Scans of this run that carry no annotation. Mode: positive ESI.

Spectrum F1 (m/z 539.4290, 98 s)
• 521.4151 (100)
• 503.4163 (58)
• 539.4255 (48)
• 391.3542 (22)
• 223.1712 (15)
• 522.4277 (14)
• 522.4393 (13)
• 504.4027 (12)
• 389.2978 (9)
• 343.2562 (8)
• 468.3931 (7)
• 224.0694 (7)
• 340.2674 (6)
• 165.1266 (6)
• 123.1304 (5)
• 486.3819 (5)
• 119.0861 (5)
• 392.9879 (4)
• 327.2739 (4)

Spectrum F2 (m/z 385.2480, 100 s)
• 59.0621 (100)
• 385.2488 (77)
• 267.1619 (4)

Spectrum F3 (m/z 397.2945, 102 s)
• 397.2924 (100)
• 380.2154 (40)
• 247.2071 (24)
• 150.0263 (21)
• 337.2400 (19)
• 149.0220 (19)
• 121.0655 (11)
• 271.1472 (10)
• 271.1542 (10)
• 256.9712 (10)
• 101.0648 (6)
• 203.1853 (6)
• 107.0819 (4)
• 277.2004 (3)
• 203.0958 (3)
• 71.0895 (2)

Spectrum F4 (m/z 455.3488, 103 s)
• 455.3540 (100)
• 59.0617 (33)
• 314.2729 (27)
• 261.1100 (9)
• 420.3729 (8)
• 232.9829 (7)
• 335.0457 (7)
• 294.1847 (6)
• 420.3338 (6)
• 59.0708 (5)
• 150.0239 (5)
• 395.1874 (4)
• 261.1292 (3)
• 375.0104 (3)
• 113.0605 (2)
• 373.2011 (2)
• 232.9991 (1)

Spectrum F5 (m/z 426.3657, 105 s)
• 426.3634 (100)
• 367.1918 (60)
• 100.1118 (33)
• 363.3248 (26)
• 119.0845 (18)
• 355.3114 (13)
• 207.1202 (10)
• 391.3391 (9)
• 59.0648 (7)
• 59.0594 (4)

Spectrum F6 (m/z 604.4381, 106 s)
• 604.4406 (100)
• 587.4147 (33)
• 519.3262 (23)
• 546.3538 (14)
• 460.2482 (7)
• 305.2462 (6)
• 133.0865 (5)
• 518.3282 (5)
• 447.2570 (3)
• 507.4299 (3)
• 569.4042 (2)
• 177.1097 (2)
• 261.2277 (2)
• 459.2507 (2)
• 184.0731 (2)
• 587.4807 (1)
• 89.0610 (1)
• 485.2965 (1)
• 349.2777 (1)
• 221.1404 (1)
• 587.3626 (1)
• 261.2106 (1)
• 544.3436 (1)

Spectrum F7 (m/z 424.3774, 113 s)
• 239.1492 (100)
• 407.3380 (41)
• 133.0862 (22)
• 89.0606 (15)
• 177.1125 (6)
• 195.1223 (3)

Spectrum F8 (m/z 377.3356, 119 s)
• 256.9656 (100)
• 319.1955 (39)
• 274.9773 (17)
• 337.2035 (8)
• 98.9752 (8)
• 59.0617 (7)
• 377.3376 (6)

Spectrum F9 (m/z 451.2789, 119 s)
• 451.2807 (100)
• 59.0626 (53)
• 390.9748 (14)
• 434.2025 (6)
• 415.3604 (6)
• 407.2487 (6)
• 365.1934 (6)
• 325.2056 (5)
• 195.0289 (3)
• 195.0399 (2)
• 390.9940 (2)

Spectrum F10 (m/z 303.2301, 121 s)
• 303.2278 (100)
• 285.2423 (5)
• 211.2043 (4)
• 180.9787 (4)
• 59.0625 (2)

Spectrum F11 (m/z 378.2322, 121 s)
• 319.1981 (100)
• 378.2275 (16)
• 279.0937 (16)
• 337.2091 (12)
• 320.1985 (11)
• 256.9620 (9)
• 361.3123 (9)
• 257.9704 (9)

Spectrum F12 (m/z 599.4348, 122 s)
• 319.1928 (100)
• 337.2038 (17)
• 495.1022 (16)
• 539.2286 (8)
• 405.3026 (7)
• 59.0670 (7)
• 405.1985 (7)
• 477.1918 (5)

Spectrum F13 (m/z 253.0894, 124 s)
• 195.0363 (100)
• 116.9679 (68)
• 59.0626 (45)
• 253.0887 (11)
• 134.9780 (6)

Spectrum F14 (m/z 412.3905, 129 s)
• 412.3889 (100)
• 59.0624 (85)
• 232.9823 (76)
• 217.0218 (50)
• 293.0090 (42)
• 100.1139 (37)
• 352.0487 (28)
• 352.0401 (27)
• 395.2320 (19)
• 218.0203 (16)
• 250.9929 (16)
• 311.0071 (12)
• 311.0214 (10)
• 293.9971 (10)
• 149.0254 (10)
• 251.0129 (9)
• 218.0316 (9)
• 395.2404 (8)
• 150.0280 (7)
• 292.9910 (7)

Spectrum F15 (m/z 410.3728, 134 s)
• 410.3785 (100)
• 149.0241 (85)
• 59.0624 (34)
• 393.2287 (21)
• 393.3183 (13)
• 167.0349 (12)
• 115.0745 (9)
• 375.3104 (8)
• 71.0881 (6)
• 279.1609 (6)
• 113.1380 (5)

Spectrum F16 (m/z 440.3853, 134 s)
• 440.3854 (100)
• 241.1550 (41)
• 240.1522 (34)
• 423.3635 (23)
• 239.1524 (19)
• 133.0860 (17)
• 89.0616 (12)
• 178.1130 (6)
• 134.0866 (5)
• 423.3445 (5)
• 423.4139 (5)
• 369.3104 (5)
• 320.2026 (4)
• 149.0228 (3)
• 90.0649 (3)
• 195.1204 (3)
• 387.3401 (2)

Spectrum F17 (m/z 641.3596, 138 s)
• 641.3597 (100)
• 111.0916 (77)
• 371.0517 (14)
• 195.0357 (11)
• 581.4260 (9)
• 583.2584 (6)
• 217.0248 (5)
• 389.0605 (5)
• 565.0630 (4)
• 253.0847 (3)
• 565.0983 (2)

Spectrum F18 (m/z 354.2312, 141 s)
• 295.1957 (100)
• 354.2294 (30)
• 313.2018 (16)
• 337.2222 (16)
• 175.1315 (15)
• 103.0834 (10)
• 103.0727 (7)
• 296.2038 (6)
• 294.0054 (6)
• 252.0003 (5)
• 233.9808 (5)
• 148.8915 (4)
• 296.1916 (4)
• 293.0049 (4)

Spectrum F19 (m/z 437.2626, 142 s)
• 377.1982 (100)
• 437.2652 (23)
• 59.0628 (16)
• 395.2088 (11)
• 295.1953 (11)
• 256.9688 (8)
• 274.9733 (7)
• 195.0358 (5)
• 323.1207 (4)
• 395.2236 (4)

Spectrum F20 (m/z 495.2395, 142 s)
• 239.0009 (100)
• 495.2433 (57)
• 217.0189 (39)
• 301.0783 (15)
• 301.2103 (13)
• 415.3030 (6)
• 377.1982 (5)
• 374.9417 (4)
• 374.9956 (4)
• 345.2730 (4)
• 59.0608 (3)
• 377.2175 (3)

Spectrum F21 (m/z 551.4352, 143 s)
• 295.1940 (100)
• 534.2927 (75)
• 313.2031 (34)
• 119.0865 (27)
• 238.1657 (18)
• 414.1934 (13)
• 431.1808 (13)
• 237.1605 (10)
• 491.2566 (10)
• 491.2128 (9)
• 309.1479 (8)
• 234.9077 (7)
• 413.3238 (7)
• 133.0661 (7)
• 120.0907 (6)
• 135.0850 (6)
• 357.2845 (5)
• 491.2870 (5)
• 491.1502 (5)
• 471.3659 (5)
• 134.0642 (4)
• 400.2090 (4)
• 331.2079 (4)
• 297.1287 (4)
• 59.0617 (4)
• 387.1224 (3)

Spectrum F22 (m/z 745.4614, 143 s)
• 489.2246 (100)
• 427.0230 (13)
• 660.4099 (13)
• 232.9786 (11)
• 507.2297 (11)
• 649.4084 (9)
• 648.5004 (8)
• 685.2460 (4)

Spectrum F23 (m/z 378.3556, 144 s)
• 378.3587 (100)
• 256.9710 (44)
• 279.0961 (43)
• 257.9792 (8)
• 319.2318 (3)
• 151.0886 (2)

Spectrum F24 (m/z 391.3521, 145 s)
• 149.0238 (100)
• 391.3542 (70)
• 59.0620 (36)
• 167.0358 (20)
• 195.0341 (18)
• 196.0434 (13)
• 279.1646 (10)
• 373.0718 (10)
• 359.1989 (8)
• 116.9666 (8)
• 71.0861 (7)
• 197.0460 (6)
• 328.2662 (5)
• 214.9524 (4)
• 117.9686 (3)

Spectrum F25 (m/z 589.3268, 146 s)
• 589.3288 (100)
• 59.0627 (11)
• 395.0807 (2)
• 531.2698 (1)
• 526.2910 (1)
• 587.7197 (1)
• 119.0863 (1)
• 528.2176 (1)

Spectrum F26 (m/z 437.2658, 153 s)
• 336.1830 (100)
• 59.0619 (56)
• 354.1936 (37)
• 256.9611 (26)
• 321.2120 (20)
• 316.9900 (16)
• 354.9152 (12)
• 321.2224 (12)
• 317.0214 (12)
• 405.2672 (9)
• 379.2552 (8)
• 377.2035 (4)
• 300.2641 (4)

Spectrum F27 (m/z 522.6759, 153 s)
• 184.0718 (100)
• 504.3443 (28)
• 240.0059 (19)
• 418.2343 (17)
• 184.0895 (17)
• 239.0082 (13)
• 217.0169 (12)
• 339.2920 (8)

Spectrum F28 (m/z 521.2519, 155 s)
• 238.9993 (100)
• 521.2532 (56)
• 327.2291 (31)
• 217.0205 (29)
• 195.0374 (9)
• 403.2203 (7)
• 321.2144 (7)
• 461.2323 (6)

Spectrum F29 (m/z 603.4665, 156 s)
• 321.2105 (100)
• 603.4661 (86)
• 339.2231 (21)
• 543.2249 (4)

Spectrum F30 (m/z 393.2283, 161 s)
• 149.0244 (100)
• 195.0405 (13)
• 374.9592 (11)
• 59.0671 (9)
• 151.0277 (8)
• 217.0212 (6)
• 71.0884 (5)
• 69.0743 (5)

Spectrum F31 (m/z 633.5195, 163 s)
• 633.5200 (100)
• 59.0625 (20)
• 548.3629 (11)
• 353.2042 (11)
• 355.2158 (9)
• 616.1738 (6)
• 373.2184 (5)
• 631.5045 (3)
• 103.0906 (3)
• 531.2785 (2)
• 355.2306 (2)
• 571.1784 (2)
• 485.1564 (1)
• 271.1051 (1)
• 597.4477 (1)

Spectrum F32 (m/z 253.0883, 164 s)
• 195.0357 (100)
• 116.9681 (60)
• 59.0625 (48)
• 253.0870 (14)
• 134.9784 (5)

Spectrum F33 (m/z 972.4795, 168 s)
• 637.3058 (100)
• 654.3351 (23)
• 581.2410 (16)
• 972.4855 (15)
• 525.1852 (3)

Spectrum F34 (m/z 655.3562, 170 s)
• 638.3099 (100)
• 582.2470 (36)
• 526.1823 (8)
• 581.2441 (6)

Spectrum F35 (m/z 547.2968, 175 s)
• 217.0185 (100)
• 547.2925 (36)
• 427.0143 (15)
• 353.2676 (12)
• 487.0233 (9)
• 487.2910 (9)
• 488.2791 (7)
• 467.1954 (5)
• 429.2540 (5)
• 295.1963 (4)
• 324.9058 (4)
• 527.2145 (4)
• 485.1528 (3)

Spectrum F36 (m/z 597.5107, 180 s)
• 562.4906 (100)
• 59.0624 (93)
• 281.2491 (86)
• 579.4933 (62)
• 317.2697 (45)
• 299.2644 (38)
• 544.4786 (38)
• 561.4879 (24)
• 263.2418 (20)
• 580.4822 (13)
• 579.4478 (12)
• 401.3626 (10)
• 245.2210 (9)
• 597.5082 (8)
• 543.4918 (7)
• 537.1709 (7)
• 562.4523 (6)
• 419.3313 (6)
• 537.1915 (5)
• 279.2307 (5)
• 451.2407 (5)
• 432.3423 (5)

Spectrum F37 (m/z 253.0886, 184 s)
• 195.0372 (100)
• 116.9678 (60)
• 59.0628 (37)
• 253.0923 (11)
• 134.9797 (5)
• 114.9547 (3)

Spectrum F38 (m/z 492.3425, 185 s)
• 492.3442 (100)
• 363.1738 (15)
• 475.2954 (14)
• 419.2399 (10)
• 433.2739 (8)
• 307.1120 (6)
• 251.0484 (5)
• 86.0992 (2)
• 411.0951 (1)
• 163.0160 (1)
• 475.3325 (1)
• 474.3398 (1)
• 125.0022 (1)
• 432.2133 (1)
• 419.3185 (1)
• 195.0327 (1)
• 184.0727 (1)
• 295.1865 (1)

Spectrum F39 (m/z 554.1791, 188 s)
• 371.1011 (100)
• 355.0715 (81)
• 223.0641 (30)
• 281.0500 (22)
• 266.9983 (21)
• 207.0321 (8)
• 519.1358 (7)
• 225.0415 (6)
• 297.0838 (6)
• 285.0077 (6)
• 537.1404 (4)
• 537.4413 (4)
• 503.1106 (3)
• 73.0477 (3)

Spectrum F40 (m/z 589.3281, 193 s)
• 589.3297 (100)
• 59.0621 (24)
• 529.1789 (3)
• 515.2479 (2)
• 201.0483 (2)
• 116.9678 (1)

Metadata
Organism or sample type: Homo sapiens
Sample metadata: material: fasted plasma; clinical group: healthy control; method: positive mode QTOF
Project: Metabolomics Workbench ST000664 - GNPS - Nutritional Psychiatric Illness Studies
